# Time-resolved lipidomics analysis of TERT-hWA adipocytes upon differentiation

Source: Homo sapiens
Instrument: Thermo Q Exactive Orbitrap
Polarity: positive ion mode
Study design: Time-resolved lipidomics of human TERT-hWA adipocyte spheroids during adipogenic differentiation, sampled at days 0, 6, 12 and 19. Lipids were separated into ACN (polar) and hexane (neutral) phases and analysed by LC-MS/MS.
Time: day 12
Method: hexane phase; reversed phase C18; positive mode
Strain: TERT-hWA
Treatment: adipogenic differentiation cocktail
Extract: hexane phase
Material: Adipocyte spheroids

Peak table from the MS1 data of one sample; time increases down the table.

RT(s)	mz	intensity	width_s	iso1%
1812	295.1518	6.9e4	309	-
1812	422.2904	5.9e4	145	-
1812	389.3464	5.8e4	188	-
1812	267.2686	4.6e4	56	-
1814	260.1496	5.7e4	138	-
1814	330.1701	5.2e4	151	-
1814	684.8043	5.0e4	19	-
1814	680.8671	4.5e4	24	-
1817	400.2976	8.7e4	639	-
1817	357.9194	8.2e4	386	-
1817	304.3002	5.5e4	69	-
1817	281.1365	5.5e4	66	-
1817	493.4451	5.1e4	109	-
1817	406.7859	4.9e4	37	-
1820	274.2016	6.5e4	588	-
1820	631.8098	5.3e4	40	-
1820	343.1733	4.4e4	29	-
1820	477.9058	4.3e4	24	-
1822	325.2924	5.3e4	32	-
1822	285.2062	4.3e4	19	-
1825	398.8880	1.7e5	453	-
1825	408.3324	4.3e4	24	-
1828	331.2027	2.7e5	669	-
1828	700.2556	1.1e5	714	-
1828	359.8593	7.5e4	615	-
1828	536.8037	6.7e4	254	-
1828	311.2947	5.1e4	27	-
1828	551.5146	4.8e4	16	-
1828	553.1984	4.8e4	64	-
1828	286.2744	4.0e4	21	-
1830	384.3473	5.1e4	29	-
1830	264.8529	5.0e4	32	-
1830	279.1941	4.3e4	21	-
1833	257.1751	5.4e4	175	-
1833	592.8211	4.8e4	40	-
1833	290.1601	4.1e4	24	-
1836	306.9435	9.9e4	365	-
1836	251.1271	9.8e4	658	-
1836	562.5208	8.1e4	586	-
1836	777.8129	4.9e4	19	-
1836	701.2556	4.8e4	72	-
1836	374.3267	4.4e4	19	-
1836	291.1939	4.0e4	26	-
1838	345.8979	4.8e4	21	-
1841	470.3336	4.8e4	27	-
1843	257.2114	4.5e4	37	-
1843	341.3053	4.4e4	27	-
1846	305.1723	6.1e4	140	-
1846	310.2007	5.4e4	32	-
1846	468.8726	5.2e4	34	-
1846	416.3741	4.6e4	34	-
1846	488.3954	4.3e4	13	-
1849	478.1789	7.7e4	607	-
1849	429.8440	5.9e4	483	-
1849	278.2693	4.9e4	127	-
1849	761.2207	4.7e4	16	-
1849	300.2169	4.3e4	32	-
1849	385.2921	4.1e4	29	-
1851	702.5374	4.9e4	26	-
1854	330.9003	1.9e5	431	-
1854	338.2692	1.2e5	599	-
1854	316.2121	5.7e4	156	-
1854	363.3110	5.2e4	37	-
1857	344.8661	1.5e5	658	-
1857	262.1654	6.7e4	610	-
1857	325.1993	6.5e4	482	-
1857	295.1156	6.2e4	87	-
1857	585.3762	5.7e4	138	-
1857	369.1891	4.7e4	29	-
1857	752.7916	4.6e4	16	-
1857	364.2336	4.6e4	21	-
1859	555.4665	7.2e4	219	-
1859	317.1940	4.5e4	37	-
1862	378.2129	5.7e4	103	-
1862	432.2812	5.0e4	40	-
1865	422.3269	1.3e5	431	-
1865	274.8817	1.3e5	655	-
1865	301.9007	1.2e5	650	-
1865	319.2845	6.0e4	122	-
1865	304.1758	5.3e4	98	-
1865	387.1362	4.6e4	50	-
1865	551.8532	4.5e4	24	-
1865	293.8688	4.5e4	19	-
1865	568.3255	4.4e4	45	-
1867	309.1313	5.7e4	74	-
1867	414.1836	5.3e4	122	-
1867	548.3759	5.0e4	26	-
1867	507.8602	4.8e4	42	-
1870	554.4633	3.1e5	283	-
1870	466.8757	1.5e5	498	-
1870	363.2315	5.4e4	19	-
1870	454.2934	4.5e4	79	-
1870	281.2108	4.4e4	53	-
1873	336.5681	5.7e4	16	-
1873	258.1705	5.2e4	251	-
1873	322.8686	5.1e4	53	-
1873	390.8559	4.6e4	26	-
1875	326.2542	7.9e4	714	-
1875	265.1420	7.1e4	596	-
1875	268.1757	7.0e4	599	-
1875	325.1629	6.9e4	542	-
1875	255.1208	6.4e4	552	-
1875	274.1647	6.2e4	572	-
1875	377.2689	5.2e4	40	-
1875	594.6025	5.0e4	156	-
1878	299.1470	1.3e5	596	-
1878	470.8127	8.0e4	626	-
1878	504.3485	5.4e4	24	-
1878	538.1452	5.1e4	48	-
1878	410.9401	5.0e4	87	-
1878	279.1939	4.8e4	37	-
1878	325.2924	4.0e4	32	-
1881	322.1865	4.7e4	61	-
1883	559.5183	1.3e5	233	-
1883	311.1470	1.0e5	604	-
1883	291.8717	6.5e4	68	-
1883	309.1678	6.1e4	111	-
1883	284.2223	5.6e4	111	-
1886	455.3139	7.9e4	246	-
1886	478.9274	5.9e4	82	-
1886	315.1499	4.6e4	16	-
1889	469.3298	1.4e5	301	-
1889	416.3741	5.3e4	45	-
1889	832.2418	5.0e4	24	-
1889	429.3194	4.8e4	19	-
1889	464.2931	4.6e4	71	-
1889	374.3269	4.6e4	16	-
1889	330.2642	4.4e4	21	-
1889	556.9439	4.4e4	11	-
1891	284.9936	1.3e5	230	-
1891	289.1778	6.1e4	483	-
1891	281.1364	5.9e4	74	-
1891	553.1983	5.2e4	24	-
1891	588.5531	5.0e4	32	-
1891	257.2114	5.0e4	34	-
1894	644.4953	8.0e4	682	-
1894	406.7860	5.4e4	48	-
1894	463.1315	4.9e4	53	-
1896	369.8882	1.7e5	653	-
1896	268.1992	6.5e4	148	-
1896	470.3334	4.9e4	74	-
1899	342.8691	2.2e5	655	-
1899	293.1363	5.2e4	64	-
1902	606.7878	5.5e4	98	-
1902	371.1015	4.4e4	21	-
1904	261.1101	1.2e5	286	-
1904	352.9831	7.5e4	288	-
1904	498.4007	6.5e4	180	-
1904	493.8945	5.6e4	180	-
1904	362.2164	4.2e4	42	-
1907	283.2265	7.2e4	687	-
1907	326.3420	5.2e4	42	-
1907	386.2825	5.2e4	26	-
1907	295.2631	4.9e4	19	-
1907	341.0941	4.7e4	37	-
1910	425.2154	1.1e5	655	-
1910	604.7905	5.8e4	127	-
1910	385.1840	4.5e4	29	-
1910	369.1891	4.4e4	32	-
1910	674.7756	4.3e4	32	-
1912	480.1587	6.0e4	517	-
1912	384.3472	4.9e4	34	-
1912	571.4353	4.7e4	66	-
1912	748.8544	4.5e4	16	-
1915	462.1472	9.1e4	169	-
1915	520.4376	5.8e4	39	-
1915	336.2021	5.8e4	34	-
1915	568.3254	5.1e4	61	-
1915	368.4254	4.9e4	21	-
1915	307.2252	4.6e4	29	-
1915	362.2273	4.3e4	16	-
1918	587.5493	1.3e5	219	-
1918	271.1156	1.2e5	596	-
1918	308.9405	8.9e4	381	-
1918	391.1077	8.7e4	272	-
1918	339.1419	6.8e4	431	-
1918	317.1359	5.9e4	47	-
1918	363.3110	4.9e4	50	-
1918	585.3761	4.9e4	50	-
1920	267.1578	1.1e5	658	-
1920	385.1543	6.4e4	185	-
1920	485.3599	4.5e4	42	-
1923	505.8637	1.6e5	212	-
1923	524.8348	6.4e4	277	-
1923	327.1785	5.9e4	264	-
1923	274.1885	5.2e4	47	-
1923	320.2434	5.2e4	42	-
1923	738.8260	5.0e4	82	-
1923	353.2299	4.8e4	34	-
1923	349.2368	4.8e4	37	-
1925	267.1723	3.0e5	727	-
1925	394.3015	9.2e4	219	-
1925	670.8380	7.1e4	190	-
1925	257.0999	6.6e4	572	-
1925	385.7757	5.4e4	37	-
1925	345.8979	4.6e4	13	-
1928	302.1448	3.7e5	307	-
1928	269.1363	1.4e5	594	-
1928	481.2849	9.8e4	259	-
1928	628.5000	9.3e4	762	-
